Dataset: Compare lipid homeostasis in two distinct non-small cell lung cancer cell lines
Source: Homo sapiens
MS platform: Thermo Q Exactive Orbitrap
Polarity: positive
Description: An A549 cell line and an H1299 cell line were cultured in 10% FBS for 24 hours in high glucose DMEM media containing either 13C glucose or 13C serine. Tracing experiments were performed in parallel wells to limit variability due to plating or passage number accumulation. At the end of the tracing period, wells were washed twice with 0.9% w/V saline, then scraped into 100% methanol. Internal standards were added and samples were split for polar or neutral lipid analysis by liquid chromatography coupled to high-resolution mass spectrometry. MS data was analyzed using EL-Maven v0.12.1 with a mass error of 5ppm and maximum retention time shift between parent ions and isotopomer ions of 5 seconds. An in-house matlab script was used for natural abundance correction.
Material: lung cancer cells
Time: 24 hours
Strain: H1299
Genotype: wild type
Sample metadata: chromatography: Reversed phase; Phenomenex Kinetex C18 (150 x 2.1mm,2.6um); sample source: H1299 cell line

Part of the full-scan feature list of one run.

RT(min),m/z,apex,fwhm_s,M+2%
14.97,606.5666,6.0e5,5,-
14.97,607.5698,4.5e5,6,-
14.97,638.5830,3.8e5,6,-
14.97,614.5930,3.6e5,5,-
14.97,839.6342,3.4e5,8,76
14.98,639.6466,3.3e6,6,69
14.98,602.6029,3.0e6,6,-
14.98,604.6097,2.9e6,5,-
14.98,598.5894,2.9e6,5,-
14.98,890.8489,2.6e6,37,-
14.98,620.5831,2.6e6,6,-
14.98,800.6169,2.3e6,8,60
14.98,619.5797,2.1e6,6,-
14.98,599.5929,2.0e6,6,-
14.98,603.6063,1.9e6,6,-
14.98,606.6164,1.8e6,6,-
14.98,632.5619,1.8e6,6,-
14.98,650.6264,1.6e6,5,-
14.98,568.2963,1.5e6,363,-
14.98,630.5552,1.5e6,7,-
14.98,804.7021,1.2e6,6,51
14.98,634.5685,1.2e6,6,-
14.98,798.6819,1.0e6,6,-
14.98,608.6233,9.2e5,6,-
14.98,598.5397,8.5e5,6,-
14.98,610.5798,7.9e5,6,67
14.98,636.5754,7.4e5,6,-
14.98,595.5296,7.3e5,5,-
14.98,626.5422,7.3e5,6,-
14.98,608.5732,7.1e5,6,-
14.98,1000.7667,7.0e5,6,-
14.98,642.5961,5.3e5,6,-
14.98,808.7152,5.2e5,5,62
14.98,786.6921,4.4e5,4,-
14.98,640.5893,4.4e5,6,-
14.98,838.7205,4.1e5,8,-
14.98,762.6374,3.4e5,7,-
14.98,605.5631,3.3e5,4,-
14.98,600.5962,2.8e6,6,-
14.98,585.5459,2.3e6,6,-
